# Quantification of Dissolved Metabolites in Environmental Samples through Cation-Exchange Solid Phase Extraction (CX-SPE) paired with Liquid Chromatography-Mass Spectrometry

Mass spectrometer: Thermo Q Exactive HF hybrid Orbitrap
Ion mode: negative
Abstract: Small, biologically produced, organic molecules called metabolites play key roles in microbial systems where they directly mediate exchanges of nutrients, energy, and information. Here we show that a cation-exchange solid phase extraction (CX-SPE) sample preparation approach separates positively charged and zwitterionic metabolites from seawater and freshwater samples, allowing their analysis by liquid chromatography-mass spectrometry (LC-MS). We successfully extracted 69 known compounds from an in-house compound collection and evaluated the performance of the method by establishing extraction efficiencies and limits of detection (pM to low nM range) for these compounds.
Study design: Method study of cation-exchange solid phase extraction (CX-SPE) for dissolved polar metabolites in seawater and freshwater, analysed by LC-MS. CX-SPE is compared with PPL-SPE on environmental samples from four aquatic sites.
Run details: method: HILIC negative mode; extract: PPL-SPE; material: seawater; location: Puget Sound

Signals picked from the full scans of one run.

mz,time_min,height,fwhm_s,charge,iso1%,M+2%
355.177,1.70,8.3e4,32,-,-,-
279.160,1.70,7.0e4,19,-,-,-
231.102,1.70,4.9e4,10,-,-,-
111.055,1.71,3.2e5,6,-,-,-
66.009,1.71,3.0e5,6,-,-,-
108.056,1.71,2.9e5,5,-,-,-
237.113,1.71,2.7e5,24,-,-,-
138.066,1.71,2.5e5,5,-,-,-
279.088,1.71,2.3e5,23,-,-,-
193.087,1.71,2.1e5,27,-,-,-
159.102,1.71,1.8e5,11,-,-,-
197.118,1.71,1.8e5,21,-,-,-
161.082,1.71,1.5e5,8,-,-,-
263.093,1.71,1.5e5,29,-,-,-
235.098,1.71,1.5e5,30,-,-,-
162.078,1.71,1.4e5,33,-,-,-
333.099,1.71,1.4e5,23,-,-,-
190.073,1.71,1.3e5,6,-,-,-
167.107,1.71,1.3e5,21,-,-,-
165.040,1.71,1.2e5,8,-,-,-
191.071,1.71,1.1e5,21,-,-,-
165.019,1.71,1.1e5,23,-,-,-
277.072,1.71,1.1e5,15,-,-,-
165.077,1.71,9.7e4,8,-,-,-
110.043,1.71,8.2e4,6,-,-,-
147.081,1.71,6.4e4,5,-,-,-
399.166,1.71,6.3e4,6,-,-,-
189.055,1.71,6.2e4,4,-,-,-
84.019,1.71,5.8e4,7,-,-,-
229.108,1.73,3.6e5,12,-,-,-
122.035,1.73,2.9e5,5,-,-,-
228.933,1.73,2.8e5,6,-,-,-
153.022,1.73,2.4e5,5,-,-,-
242.949,1.73,2.1e5,6,-,-,-
240.951,1.73,2.0e5,6,-,-,-
125.096,1.73,9.9e4,24,-,-,-
161.046,1.73,9.6e4,8,-,-,-
107.037,1.73,9.3e4,30,-,-,-
188.093,1.73,7.6e4,6,-,-,-
156.056,1.73,7.1e4,6,-,-,-
110.071,1.73,6.8e4,13,-,-,-
263.140,1.73,6.3e4,8,-,-,-
195.102,1.74,3.1e5,14,-,-,-
99.044,1.74,2.4e5,11,-,-,-
226.935,1.74,2.3e5,6,-,-,-
145.086,1.74,2.2e5,8,-,-,-
205.050,1.74,1.2e5,21,-,-,-
179.107,1.74,1.0e5,19,-,-,-
175.097,1.74,9.6e4,10,-,-,-
300.193,1.74,6.8e4,6,-,-,-
337.906,1.74,5.6e4,9,-,-,-
239.129,1.76,2.1e5,26,-,-,-
187.006,1.76,1.1e5,6,-,-,-
205.087,1.76,1.0e5,27,-,-,-
219.102,1.76,1.0e5,21,-,-,-
433.151,1.76,9.2e4,34,-,-,-
160.911,1.76,7.9e4,6,-,-,-
165.091,1.77,2.5e5,14,-,-,-
169.123,1.77,7.8e4,26,-,-,-
357.156,1.77,7.7e4,27,-,-,-
352.149,1.77,6.7e4,6,-,-,-
61.017,1.79,3.0e5,13,-,-,-
259.083,1.79,2.3e5,8,-,-,-
92.049,1.79,1.9e5,234,-,-,-
294.844,1.79,1.2e5,17,-,-,-
167.053,1.79,1.1e5,16,-,-,-
127.112,1.79,9.4e4,5,-,-,-
214.116,1.79,9.4e4,14,-,-,-
289.129,1.79,9.2e4,10,-,-,-
158.911,1.79,8.0e4,5,-,-,-
228.096,1.79,5.9e4,8,-,-,-
207.012,1.80,3.5e5,5,-,-,-
285.135,1.80,2.8e5,21,-,-,-
257.140,1.80,1.9e5,15,-,-,-
405.156,1.80,1.5e5,27,-,-,-
329.161,1.80,1.4e5,16,-,-,-
275.093,1.80,1.2e5,35,-,-,-
113.096,1.80,1.1e5,4,-,-,-
233.118,1.80,1.1e5,19,-,-,-
212.017,1.80,9.9e4,37,-,-,-
219.066,1.80,9.8e4,27,-,-,-
148.112,1.80,7.1e4,9,-,-,-
292.846,1.80,7.0e4,8,-,-,-
63.999,1.80,5.9e4,8,-,-,-
308.123,1.80,5.3e4,6,-,-,-
195.066,1.82,3.2e5,8,-,-,-
169.050,1.82,3.0e5,7,-,-,-
225.113,1.82,2.5e5,27,-,-,-
223.097,1.82,2.2e5,27,-,-,-
277.108,1.82,2.2e5,27,-,-,-
182.045,1.82,1.8e5,7,-,-,-
185.064,1.82,1.5e5,4,-,-,-
151.076,1.82,1.5e5,40,-,-,-
207.102,1.82,1.1e5,30,-,-,-
138.055,1.82,1.1e5,13,-,-,-
196.170,1.82,9.1e4,9,-,-,-
365.197,1.82,7.9e4,28,-,-,-
317.125,1.82,7.7e4,18,-,-,-
247.061,1.82,6.4e4,14,-,-,-
221.045,1.82,6.1e4,7,-,-,-
373.130,1.82,5.6e4,8,-,-,-
213.964,1.84,3.2e5,6,-,-,-
273.135,1.84,1.8e5,15,-,-,-
135.081,1.84,1.3e5,12,-,-,-
228.160,1.84,1.2e5,7,-,-,-
68.994,1.84,1.2e5,5,-,-,-
191.034,1.84,9.4e4,16,-,-,-
339.182,1.85,6.2e4,18,-,-,-
341.088,1.85,5.5e4,8,-,-,-
186.085,1.87,7.9e4,6,-,-,-
154.087,1.88,1.5e5,117,-,-,-
197.045,1.88,7.9e4,7,-,-,-
84.044,1.88,6.7e4,10,-,-,-
155.034,1.90,2.4e5,9,-,-,-
193.050,1.90,2.0e5,8,-,-,-
123.067,1.90,1.9e5,6,-,-,-
153.055,1.90,1.9e5,10,-,-,-
165.055,1.90,1.8e5,9,-,-,-
289.093,1.90,7.1e4,7,-,-,-
72.992,1.90,6.8e4,24,-,-,-
155.107,1.92,1.5e5,13,-,-,-
268.828,1.92,1.2e5,6,-,-,-
133.065,1.92,1.1e5,39,-,-,-
139.112,1.92,1.0e5,7,-,-,-
411.167,1.92,9.5e4,26,-,-,-
161.060,1.92,8.9e4,17,-,-,-
250.854,1.92,8.7e4,8,-,-,-
237.040,1.92,7.7e4,14,-,-,-
132.867,1.92,7.1e4,23,-,-,-
263.056,1.92,6.4e4,7,-,-,-
99.055,1.92,6.0e4,10,-,-,-
129.055,1.93,3.4e5,8,-,-,-
111.044,1.93,2.9e5,10,-,-,-
167.053,1.93,1.3e5,59,-,-,-
61.036,1.93,6.8e4,7,-,-,-
137.023,1.95,1.6e5,7,-,-,-
179.034,1.95,1.4e5,7,-,-,-
149.096,1.95,8.1e4,8,-,-,-
287.114,1.96,2.7e5,17,-,-,-
152.034,1.96,1.6e5,17,-,-,-
180.066,1.96,1.1e5,12,-,-,-
296.142,1.96,1.0e5,9,-,-,-
215.140,1.96,8.2e4,5,-,-,-
113.023,1.96,7.5e4,21,-,-,-
261.113,1.96,6.7e4,12,-,-,-
147.044,1.96,6.3e4,10,-,-,-
437.182,1.96,6.2e4,14,-,-,-
178.087,1.96,5.4e4,5,-,-,-
137.096,1.98,1.3e5,22,-,-,-
180.033,1.98,1.2e5,5,-,-,-
281.161,1.98,9.2e4,5,-,-,-
337.331,1.98,8.2e4,36,-,-,-
266.849,1.98,7.9e4,7,-,-,-
473.283,1.98,7.4e4,22,-,-,-
103.039,1.98,6.3e4,8,-,-,-
122.035,1.99,2.9e5,14,-,-,-
200.094,1.99,1.3e5,19,-,-,-
160.051,1.99,1.3e5,17,-,-,-
136.039,1.99,1.1e5,14,-,-,-
115.029,1.99,9.8e4,16,-,-,-
142.040,1.99,8.7e4,10,-,-,-
176.082,1.99,7.8e4,7,-,-,-
227.119,1.99,6.9e4,8,-,-,-
90.009,2.01,3.4e5,11,-,-,-
139.075,2.01,3.0e5,21,-,-,-
146.071,2.01,2.7e5,13,-,-,-
175.062,2.01,2.6e5,12,-,-,-
89.013,2.01,2.6e5,7,-,-,-
116.024,2.01,2.6e5,11,-,-,-
172.062,2.01,2.4e5,12,-,-,-
162.067,2.01,2.3e5,15,-,-,-
146.024,2.01,2.2e5,12,-,-,-
121.040,2.01,2.1e5,13,-,-,-
189.078,2.01,2.1e5,14,-,-,-
119.024,2.01,1.7e5,10,-,-,-
146.035,2.01,1.7e5,13,-,-,-
133.040,2.01,1.6e5,22,-,-,-
202.073,2.01,1.4e5,13,-,-,-
135.055,2.01,1.4e5,13,-,-,-
225.089,2.01,1.2e5,21,-,-,-
161.046,2.01,1.2e5,17,-,-,-
158.046,2.01,1.1e5,11,-,-,-
160.062,2.01,9.3e4,6,-,-,-
117.045,2.01,9.0e4,15,-,-,-
92.032,2.01,8.7e4,15,-,-,-
148.062,2.01,8.4e4,21,-,-,-
188.094,2.01,8.1e4,10,-,-,-
79.029,2.01,8.1e4,19,-,-,-
164.046,2.01,8.1e4,15,-,-,-
165.077,2.01,7.9e4,11,-,-,-
297.154,2.01,7.4e4,7,-,-,-
63.999,2.01,6.1e4,16,-,-,-
171.011,2.03,3.1e5,6,-,-,-
113.096,2.03,2.1e5,8,-,-,-
144.045,2.03,1.4e5,8,-,-,-
204.089,2.03,8.7e4,15,-,-,-
186.078,2.04,3.5e5,13,-,-,-
61.017,2.04,2.9e5,7,-,-,-
131.070,2.04,2.5e5,7,-,-,-
198.078,2.04,2.3e5,19,-,-,-
